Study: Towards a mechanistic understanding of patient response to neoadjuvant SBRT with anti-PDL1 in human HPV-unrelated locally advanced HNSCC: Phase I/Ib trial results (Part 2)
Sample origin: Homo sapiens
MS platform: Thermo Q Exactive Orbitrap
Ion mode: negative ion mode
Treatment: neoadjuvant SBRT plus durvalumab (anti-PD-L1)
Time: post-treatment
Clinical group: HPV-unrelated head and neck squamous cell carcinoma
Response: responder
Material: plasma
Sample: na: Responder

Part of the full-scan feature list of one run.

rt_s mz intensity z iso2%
128 365.264 2.8e4 - -
128 172.070 1.7e4 - -
128 473.217 6.9e4 1 -
128 459.202 4.5e4 - -
128 99.006 2.2e4 - -
128 114.029 2.1e4 - -
128 224.094 2.1e4 - -
129 169.014 1.6e5 - -
129 149.034 4.8e4 - -
129 109.014 4.2e4 - -
129 137.009 3.3e4 - -
129 94.028 2.9e4 - -
129 186.005 2.7e4 - -
129 173.029 2.6e4 - -
129 203.068 2.6e4 - -
129 83.000 2.1e4 - -
129 161.022 2.0e4 - -
130 114.008 1.1e5 - -
130 106.016 1.1e5 - -
130 145.022 3.3e4 - -
130 131.023 2.7e4 - -
130 253.048 2.5e4 - -
130 126.030 7.0e4 - -
130 156.019 6.4e4 - -
130 171.018 4.8e4 - -
130 124.998 4.0e4 - -
130 162.017 3.6e4 - -
130 122.022 3.4e4 - -
130 127.014 3.2e4 - -
130 139.014 3.1e4 - -
130 192.015 3.1e4 - -
130 125.009 2.5e4 - -
130 181.035 2.1e4 - -
130 254.043 2.0e4 - -
131 158.010 1.7e5 - -
131 154.027 1.5e5 - -
131 204.052 8.1e4 - -
131 200.021 6.4e4 - -
131 156.007 6.2e4 - -
131 182.010 5.9e4 - -
131 137.022 4.9e4 - -
131 191.056 4.6e4 - -
131 161.033 3.9e4 - -
131 184.038 3.5e4 - -
131 174.049 3.4e4 - -
131 172.014 2.8e4 - -
131 172.034 2.5e4 - -
131 178.024 2.1e4 - -
131 199.037 1.5e5 - -
131 212.057 1.3e5 - -
131 214.073 8.0e4 - -
131 216.052 7.3e4 - -
131 174.077 7.2e4 - -
131 210.053 7.0e4 - -
131 229.047 6.6e4 - -
131 215.032 6.2e4 - -
131 212.068 4.6e4 - -
131 231.063 3.7e4 - -
131 189.028 3.6e4 - -
131 185.010 3.4e4 - -
131 228.063 3.2e4 - -
131 194.010 2.2e4 - -
131 148.033 1.4e5 - -
131 171.041 1.3e5 - -
131 162.030 1.1e5 - -
131 189.041 1.0e5 - -
131 211.037 1.0e5 - -
131 133.039 9.4e4 - -
131 187.036 6.8e4 - -
131 252.064 6.7e4 - -
131 240.063 6.3e4 - -
131 154.040 6.2e4 - -
131 228.052 4.9e4 - -
131 266.079 4.5e4 - -
131 147.019 4.5e4 - -
131 241.047 4.4e4 - -
131 157.026 4.0e4 - -
131 220.037 3.9e4 - -
131 226.036 3.6e4 - -
131 178.036 3.0e4 - -
131 129.044 2.7e4 - -
131 268.059 2.6e4 - -
131 249.089 2.5e4 - -
131 251.105 2.1e4 - -
132 140.024 1.8e5 - -
132 148.014 1.8e5 - -
132 183.030 1.7e5 - -
132 180.031 1.6e5 - -
132 185.046 1.5e5 - -
132 129.032 1.4e5 - -
132 194.046 1.3e5 - -
132 223.073 1.3e5 - -
132 135.019 1.2e5 - -
132 160.038 1.2e5 - -
132 160.014 1.1e5 - -
132 169.026 1.1e5 - -
132 193.026 1.0e5 - -
132 145.027 1.0e5 - -
132 165.020 9.4e4 - -
132 196.026 9.3e4 - -
